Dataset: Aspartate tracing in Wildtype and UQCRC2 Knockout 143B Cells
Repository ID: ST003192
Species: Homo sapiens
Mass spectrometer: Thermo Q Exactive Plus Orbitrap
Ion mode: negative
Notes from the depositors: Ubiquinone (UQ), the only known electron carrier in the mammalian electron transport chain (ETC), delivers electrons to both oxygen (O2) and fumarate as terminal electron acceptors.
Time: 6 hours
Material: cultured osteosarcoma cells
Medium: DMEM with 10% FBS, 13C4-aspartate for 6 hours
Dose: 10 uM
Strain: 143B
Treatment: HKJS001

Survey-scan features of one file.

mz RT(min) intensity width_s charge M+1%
491.988 6.97 2.7e4 17 - -
503.082 6.97 2.4e4 16 - -
218.103 6.97 2.4e4 6 - -
215.055 6.97 2.2e4 6 - -
232.924 6.97 1.0e5 45 - -
300.025 6.97 8.8e4 20 - -
308.057 6.97 6.0e4 88 1 9
413.998 6.97 2.3e4 16 - -
405.104 6.99 1.8e5 16 - -
392.157 6.99 1.7e5 17 1 13
564.183 6.99 1.0e5 13 1 43
417.060 6.99 7.7e4 15 - -
105.033 6.99 4.1e4 17 - -
361.140 6.99 2.7e4 12 - -
179.055 6.99 2.6e4 30 - -
166.060 6.99 2.3e4 23 - -
419.055 6.99 2.4e4 20 1 28
586.163 6.99 2.3e4 17 - -
238.025 6.99 2.3e4 19 - -
132.055 7.01 2.0e5 32 - -
163.039 7.01 1.5e5 17 - -
157.115 7.01 7.5e4 23 - -
121.051 7.01 7.2e4 20 - -
130.040 7.01 4.8e4 10 - -
108.020 7.01 4.3e4 6 - -
182.070 7.01 4.0e4 16 - -
393.149 7.01 3.5e4 17 - -
423.102 7.01 3.4e4 19 - -
189.076 7.01 3.3e4 12 - -
599.133 7.01 3.2e4 13 - -
369.098 7.01 3.0e4 17 - -
214.018 7.01 2.6e4 13 - -
245.043 7.01 2.5e4 12 - -
406.902 7.02 7.0e4 23 - -
602.153 7.02 2.3e4 15 - -
265.044 7.04 1.6e5 16 1 16
218.022 7.04 1.3e5 25 - -
151.060 7.04 8.7e4 16 - -
203.051 7.04 6.3e4 23 - -
258.014 7.04 4.0e4 28 - -
181.062 7.04 3.8e4 13 - -
253.996 7.04 3.5e4 17 - -
184.097 7.04 3.4e4 47 - -
602.242 7.04 3.1e4 23 - -
153.054 7.04 3.0e4 10 - -
142.094 7.04 2.6e4 26 - -
184.061 7.04 2.6e4 12 - -
348.086 7.04 2.5e4 13 - -
177.091 7.04 2.4e4 17 - -
341.171 7.04 2.4e4 12 - -
95.024 7.06 3.8e4 45 - -
511.113 7.06 2.8e4 20 - -
313.931 7.06 2.8e4 64 - -
166.086 7.06 2.7e4 6 - -
127.050 7.06 2.6e4 9 - -
246.057 7.06 2.5e4 44 - -
84.950 7.06 2.3e4 7 - -
216.098 7.06 2.3e4 13 - -
260.039 7.07 6.4e4 26 1 11
145.050 7.09 1.3e5 6 - -
118.040 7.09 6.8e4 16 - -
81.044 7.09 4.9e4 23 - -
222.043 7.09 4.0e4 12 - -
208.934 7.09 3.8e4 36 - -
120.044 7.09 2.9e4 49 - -
139.111 7.09 2.5e4 7 - -
215.092 7.09 2.3e4 12 - -
105.018 7.11 4.6e4 41 - -
213.026 7.11 3.5e4 16 - -
152.070 7.11 3.3e4 38 - -
215.055 7.11 2.9e4 19 - -
149.044 7.11 2.9e4 6 - -
227.092 7.11 2.5e4 45 - -
246.109 7.14 5.7e4 29 - -
308.012 7.14 4.2e4 28 - -
326.010 7.14 2.3e4 28 - -
99.019 7.16 3.3e4 22 - -
201.149 7.16 2.3e4 10 - -
78.965 7.18 3.5e4 36 - -
195.138 7.18 3.2e4 10 - -
115.002 7.18 2.8e4 41 - -
133.086 7.18 2.6e4 13 - -
108.020 7.21 4.2e4 9 - -
196.073 7.21 3.3e4 13 - -
156.943 7.21 2.8e4 9 - -
150.055 7.21 2.7e4 28 - -
79.956 7.21 2.6e4 9 - -
92.024 7.23 5.2e4 12 - -
114.933 7.23 3.7e4 26 - -
157.131 7.23 3.6e4 9 - -
107.933 7.23 2.8e4 39 - -
198.112 7.23 2.5e4 20 - -
172.097 7.23 2.4e4 13 - -
189.076 7.23 2.3e4 9 - -
98.023 7.26 1.8e5 6 - -
139.006 7.26 7.1e4 15 - -
120.055 7.26 6.7e4 46 - -
91.029 7.26 5.2e4 12 - -
105.044 7.26 4.1e4 9 - -
125.899 7.26 3.8e4 6 - -
136.050 7.26 3.5e4 15 - -
150.066 7.26 2.9e4 16 - -
122.043 7.26 2.5e4 20 - -
113.096 7.26 2.4e4 16 - -
173.092 7.28 1.3e5 16 - -
206.046 7.28 9.7e4 39 - -
162.039 7.28 5.1e4 16 - -
126.091 7.28 2.8e4 44 - -
82.040 7.28 2.8e4 10 - -
187.106 7.28 2.3e4 12 - -
171.076 7.31 4.9e4 26 - -
72.008 7.31 2.5e4 15 - -
157.115 7.33 7.0e4 16 - -
114.935 7.33 3.6e4 46 - -
108.020 7.33 3.6e4 6 - -
164.037 7.35 1.6e5 16 - -
355.097 7.35 3.3e4 39 - -
204.912 7.35 3.0e4 15 - -
167.053 7.35 2.4e4 7 - -
101.023 7.38 2.1e5 125 - -
245.114 7.38 4.4e4 17 - -
162.958 7.38 4.0e4 10 - -
156.138 7.38 3.2e4 22 - -
233.077 7.38 3.0e4 17 - -
113.034 7.38 2.9e4 29 - -
79.956 7.38 2.8e4 13 - -
97.064 7.38 2.6e4 36 - -
215.092 7.38 2.5e4 15 - -
290.088 7.38 3.4e4 19 - -
400.129 7.38 2.7e4 24 - -
108.020 7.40 3.1e4 6 - -
153.016 7.43 2.9e4 19 - -
153.991 7.43 2.6e4 22 - -
90.932 7.45 9.6e4 113 - -
71.012 7.45 8.3e4 32 - -
361.007 7.45 6.7e4 22 - -
239.003 7.45 4.2e4 19 - -
136.039 7.45 3.7e4 64 - -
282.033 7.45 2.4e4 19 - -
170.089 7.45 2.3e4 9 - -
111.019 7.48 2.1e5 19 - -
367.105 7.48 1.4e5 13 1 14
283.029 7.48 5.9e4 17 - -
133.065 7.48 4.4e4 105 - -
162.958 7.48 4.4e4 7 - -
127.014 7.48 3.8e4 36 - -
165.054 7.48 2.8e4 32 - -
91.930 7.48 2.8e4 36 - -
214.188 7.48 2.7e4 34 - -
152.034 7.48 2.3e4 12 - -
157.129 7.50 7.9e4 52 - -
151.075 7.50 3.8e4 61 - -
322.082 7.50 3.0e4 13 - -
287.052 7.50 1.7e5 18 1 11
323.079 7.50 9.0e4 15 1 11
179.055 7.52 8.4e4 29 - -
157.116 7.52 7.0e4 10 - -
96.976 7.52 6.5e4 116 - -
194.939 7.52 4.6e4 41 - -
108.020 7.52 3.8e4 7 - -
186.084 7.52 2.5e4 45 - -
136.948 7.52 2.5e4 16 - -
201.087 7.52 2.3e4 13 - -
201.149 7.52 2.3e4 12 - -
366.108 7.53 3.5e4 15 - -
242.051 7.55 5.7e4 13 - -
267.025 7.55 5.0e4 13 - -
100.984 7.55 2.3e4 9 - -
107.035 7.57 1.9e5 6 - -
132.055 7.57 1.2e5 6 - -
83.024 7.57 9.3e4 12 - -
134.035 7.57 5.1e4 4 - -
91.029 7.57 4.8e4 15 - -
92.024 7.57 4.7e4 15 - -
118.040 7.57 4.1e4 6 - -
81.044 7.57 3.5e4 13 - -
162.957 7.57 3.5e4 25 - -
191.107 7.57 3.0e4 25 - -
82.040 7.57 2.9e4 10 - -
143.914 7.57 2.3e4 22 - -
117.927 7.60 5.5e4 106 - -
377.142 7.60 3.8e4 43 - -
168.910 7.60 3.6e4 41 - -
152.070 7.60 3.0e4 12 - -
76.990 7.60 2.7e4 28 - -
306.048 7.60 2.5e4 16 - -
211.000 7.62 9.9e4 15 - -
157.115 7.62 7.8e4 16 - -
253.092 7.62 6.1e4 12 1 7
125.899 7.62 4.9e4 10 - -
133.086 7.62 2.9e4 13 - -
93.030 7.62 2.9e4 10 - -
264.037 7.62 2.6e4 31 - -
99.019 7.62 2.5e4 19 - -
305.044 7.65 1.6e5 25 - -
122.966 7.65 4.2e4 41 - -
201.149 7.65 2.5e4 15 - -
150.091 7.65 2.4e4 10 - -
369.120 7.65 4.5e4 9 1 11
98.023 7.67 1.9e5 28 - -
